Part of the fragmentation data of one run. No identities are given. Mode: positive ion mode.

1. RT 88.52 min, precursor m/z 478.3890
MAIN PEAKS (> 25 %): 418.3627 / 419.3685 / 460.4384 / 461.4183. OTHER PEAKS (≤ 25 %): 295.2204 / 349.3671 / 365.1495 / 390.2390 / 393.2156 / 404.3092 / 417.4247 / 420.5154 / 421.3279 / 432.4879 / 434.2844 / 437.2458 / 443.3977 / 462.2823.

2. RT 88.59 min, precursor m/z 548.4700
MAIN PEAKS (> 25 %): 122.0351 / 123.0800 / 158.9490 / 171.0448 / 174.0696 / 211.1891 / 224.1987 / 331.1905 / 481.8361 / 490.3348.

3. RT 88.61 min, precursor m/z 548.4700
MAIN PEAKS (> 25 %): 475.5166 / 530.5054 / 531.5443. OTHER PEAKS (≤ 25 %): 306.2077 / 361.4171 / 419.5130 / 421.4922 / 460.6971 / 461.4279 / 463.4729 / 474.4085 / 488.4218 / 489.3798 / 490.3213 / 503.4489 / 513.4581 / 532.1710 / 539.8215.

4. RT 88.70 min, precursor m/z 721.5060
MAIN PEAKS (> 25 %): 184.0416 / 595.3408 / 661.7500 / 702.9507 / 703.7494 / 704.8162. OTHER PEAKS (≤ 25 %): 465.3800 / 475.3909 / 580.7245 / 605.4410 / 612.6309 / 617.7047 / 647.6705 / 660.7755 / 662.6614 / 663.7113 / 685.0657 / 685.8015.

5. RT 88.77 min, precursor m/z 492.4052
MAIN PEAKS (> 25 %): 343.2340 / 432.4579 / 434.3650 / 447.5117 / 474.4546 / 475.3430. OTHER PEAKS (≤ 25 %): 279.2916 / 325.3155 / 407.3891 / 414.2944 / 433.3372 / 435.3183 / 436.5040 / 446.4754 / 456.4226 / 457.3093 / 473.4512 / 484.0973.

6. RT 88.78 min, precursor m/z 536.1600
MAIN PEAKS (> 25 %): 149.0443 / 281.0503 / 299.0609 / 415.0352. OTHER PEAKS (≤ 25 %): 167.0549 / 221.0835 / 223.0628 / 239.0941 / 297.0811 / 320.9190 / 326.9644 / 341.0168 / 344.9751 / 359.0275 / 417.8554 / 451.8613 / 476.8686 / 503.1055.

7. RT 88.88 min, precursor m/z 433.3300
MAIN PEAKS (> 25 %): 98.9839. OTHER PEAKS (≤ 25 %): 100.9880 / 208.9521 / 210.9491 / 212.9462 / 433.3335.

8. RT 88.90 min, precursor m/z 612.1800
MAIN PEAKS (> 25 %): 355.0688 / 356.0696 / 357.0665. OTHER PEAKS (≤ 25 %): 149.0444 / 221.0835 / 222.0844 / 223.0800 / 239.0938 / 241.0901 / 281.0501 / 283.0477 / 285.0084 / 287.0052 / 299.0610 / 301.0578 / 402.9818 / 417.0335 / 491.0521.

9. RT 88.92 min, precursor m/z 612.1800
MAIN PEAKS (> 25 %): 355.0825 / 356.0975 / 357.0761. OTHER PEAKS (≤ 25 %): 221.1282 / 223.0932 / 267.0508 / 281.0701 / 283.1325 / 371.1343 / 373.2243 / 417.1076 / 527.2050 / 552.0557 / 579.2141 / 580.5991 / 593.8278 / 594.6788 / 595.4440.

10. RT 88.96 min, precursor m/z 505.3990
MAIN PEAKS (> 25 %): 445.4366 / 447.4082 / 487.5241 / 488.5200. OTHER PEAKS (≤ 25 %): 281.0865 / 283.2724 / 378.2325 / 391.4417 / 403.3919 / 417.1187 / 423.2707 / 428.3860 / 433.3385 / 443.4650 / 446.3073 / 469.4807 / 489.4435 / 497.0816.

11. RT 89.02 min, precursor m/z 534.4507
MAIN PEAKS (> 25 %): 474.4668 / 516.5140 / 517.5329. OTHER PEAKS (≤ 25 %): 296.3482 / 385.2678 / 387.4043 / 416.1297 / 418.4967 / 447.4231 / 449.3280 / 461.3289 / 475.5262 / 476.3983 / 491.2724 / 498.4473 / 499.5290 / 502.5587 / 525.3774.

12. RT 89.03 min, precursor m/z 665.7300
MAIN PEAKS (> 25 %): 665.7341. OTHER PEAKS (≤ 25 %): 338.3778 / 352.3923 / 353.3957 / 356.3876 / 357.3918 / 646.7197 / 647.7242.

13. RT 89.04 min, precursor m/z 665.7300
MAIN PEAKS (> 25 %): 609.5020 / 647.8136. OTHER PEAKS (≤ 25 %): 311.2978 / 483.5334 / 552.5096 / 553.5098 / 591.4380 / 605.4180 / 607.4636 / 608.4736 / 610.5075 / 629.8135 / 630.7500 / 646.9706 / 648.7255.

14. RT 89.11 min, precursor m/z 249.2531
MAIN PEAKS (> 25 %): 118.1224 / 132.1379.

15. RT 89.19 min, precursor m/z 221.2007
MAIN PEAKS (> 25 %): 221.2004. OTHER PEAKS (≤ 25 %): 151.1215 / 160.9261 / 165.0542 / 193.1219.

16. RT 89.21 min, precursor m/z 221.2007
MAIN PEAKS (> 25 %): 179.1828 / 203.2498. OTHER PEAKS (≤ 25 %): 118.1529 / 119.0817 / 123.1192 / 125.1655 / 131.1144 / 150.1352 / 151.1082 / 161.0760 / 162.2003 / 163.0953 / 164.0432 / 175.1791 / 177.1806 / 193.1295 / 194.0139 / 204.0788.

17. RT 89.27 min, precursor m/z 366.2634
MAIN PEAKS (> 25 %): 348.2719 / 349.3239. OTHER PEAKS (≤ 25 %): 196.1878 / 197.2480 / 209.1721 / 222.2428 / 238.1828 / 239.2995 / 240.1372 / 259.2074 / 279.2159 / 281.1224 / 303.8965 / 304.7310 / 306.3460 / 307.1043 / 308.2465 / 338.1436.

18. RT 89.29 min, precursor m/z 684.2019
MAIN PEAKS (> 25 %): 149.0443 / 221.0835 / 225.0419 / 341.0167 / 355.0687 / 359.0275 / 429.0872 / 552.6057. OTHER PEAKS (≤ 25 %): 132.1379 / 167.0551 / 223.0625 / 239.0939 / 281.0506 / 285.0086 / 299.0609 / 400.9832 / 418.9940 / 475.0015.

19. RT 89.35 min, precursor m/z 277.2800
MAIN PEAKS (> 25 %): 132.1072 / 146.1624. OTHER PEAKS (≤ 25 %): 123.1204 / 132.8819 / 139.1423 / 151.1475 / 179.2285 / 179.9332 / 193.0477 / 203.0484 / 217.1459 / 219.1074 / 221.1298 / 231.2202 / 235.2093 / 259.2081 / 260.1943.

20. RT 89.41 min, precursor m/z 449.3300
MAIN PEAKS (> 25 %): 141.1640 / 289.1281 / 290.2085 / 291.1761 / 308.2634 / 309.3115 / 389.4609 / 391.3036 / 431.3933. OTHER PEAKS (≤ 25 %): 142.1221 / 193.0344 / 375.4160 / 393.2776 / 403.3524 / 405.2532 / 432.2889 / 433.2251 / 440.4010.

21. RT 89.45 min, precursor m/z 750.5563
MAIN PEAKS (> 25 %): 364.2900 / 387.2123 / 390.3417 / 626.7780 / 665.4226 / 690.5139 / 732.7314 / 733.6805. OTHER PEAKS (≤ 25 %): 392.3528 / 609.7153 / 691.1431 / 692.2461 / 693.0973 / 706.7653 / 708.8679 / 714.9708 / 716.4042 / 731.6954.

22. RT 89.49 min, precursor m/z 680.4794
MAIN PEAKS (> 25 %): 624.5170 / 662.7111 / 663.6426. OTHER PEAKS (≤ 25 %): 395.3913 / 479.3639 / 567.5422 / 579.0514 / 593.7120 / 595.5760 / 596.3103 / 603.7933 / 606.5137 / 619.9620 / 620.7307 / 622.6425 / 644.7370 / 645.6776 / 661.4290.

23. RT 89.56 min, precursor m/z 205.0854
MAIN PEAKS (> 25 %): 149.1848 / 163.9651. OTHER PEAKS (≤ 25 %): 133.1092 / 149.8450 / 159.1238 / 160.0938 / 172.9464 / 187.2072 / 188.1628 / 190.2266.

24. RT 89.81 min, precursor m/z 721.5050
MAIN PEAKS (> 25 %): 595.3593 / 661.4921 / 703.7216 / 704.7808. OTHER PEAKS (≤ 25 %): 184.0476 / 353.3661 / 465.4353 / 499.7549 / 533.5057 / 589.5744 / 597.6672 / 633.5145 / 645.4976 / 648.6349 / 663.5815 / 685.9777 / 691.6370 / 702.9180.

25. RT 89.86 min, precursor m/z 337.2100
MAIN PEAKS (> 25 %): 277.2388 / 319.2376. OTHER PEAKS (≤ 25 %): 123.1532 / 179.1623 / 182.2141 / 193.1566 / 211.1206 / 233.2365 / 235.2003 / 249.1624 / 279.2736 / 281.3102 / 291.2241 / 293.1239 / 294.2513 / 295.2097 / 301.2069 / 320.1764.

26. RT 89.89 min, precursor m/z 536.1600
MAIN PEAKS (> 25 %): 149.0444 / 281.0504 / 299.0610 / 415.0354. OTHER PEAKS (≤ 25 %): 167.0549 / 221.0835 / 223.0628 / 239.0942 / 297.0818 / 320.9182 / 326.9651 / 341.0166 / 344.9752 / 359.0276 / 417.8557 / 451.8609 / 476.8689 / 503.1054.

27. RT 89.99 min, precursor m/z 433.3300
MAIN PEAKS (> 25 %): 98.9839. OTHER PEAKS (≤ 25 %): 95.0851 / 149.0226 / 208.9523 / 210.9492 / 212.9467.

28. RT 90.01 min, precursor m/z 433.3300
MAIN PEAKS (> 25 %): 275.1957 / 320.9481 / 322.9685. OTHER PEAKS (≤ 25 %): 85.1150 / 127.1419 / 141.0691 / 149.1594 / 209.0283 / 210.9617 / 289.1519 / 293.2549 / 307.2574 / 319.0251 / 322.0739 / 323.9912 / 375.4184 / 415.4701 / 416.3977.

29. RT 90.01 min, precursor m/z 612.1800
MAIN PEAKS (> 25 %): 355.0685 / 356.0694 / 357.0665. OTHER PEAKS (≤ 25 %): 149.0444 / 221.0836 / 222.0838 / 223.0800 / 239.0940 / 241.0904 / 281.0506 / 283.0475 / 285.0088 / 287.0051 / 299.0611 / 301.0576 / 402.9817 / 417.0334 / 491.0519.

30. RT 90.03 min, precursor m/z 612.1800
MAIN PEAKS (> 25 %): 355.0806 / 356.1266 / 357.0706. OTHER PEAKS (≤ 25 %): 221.0918 / 223.1351 / 281.1631 / 282.1329 / 283.1813 / 371.1717 / 372.1895 / 373.1585 / 417.1904 / 527.2991 / 553.5645 / 579.1849 / 593.5780 / 594.6465 / 595.5114.

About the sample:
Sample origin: Homo sapiens
MS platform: LTQ Orbitrap Velos
Study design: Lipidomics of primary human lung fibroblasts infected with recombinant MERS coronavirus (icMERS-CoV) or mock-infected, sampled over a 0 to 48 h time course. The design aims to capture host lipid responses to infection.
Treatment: icMERS-CoV infection
Time: 48 h
Method: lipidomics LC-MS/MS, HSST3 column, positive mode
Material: primary lung fibroblasts
Data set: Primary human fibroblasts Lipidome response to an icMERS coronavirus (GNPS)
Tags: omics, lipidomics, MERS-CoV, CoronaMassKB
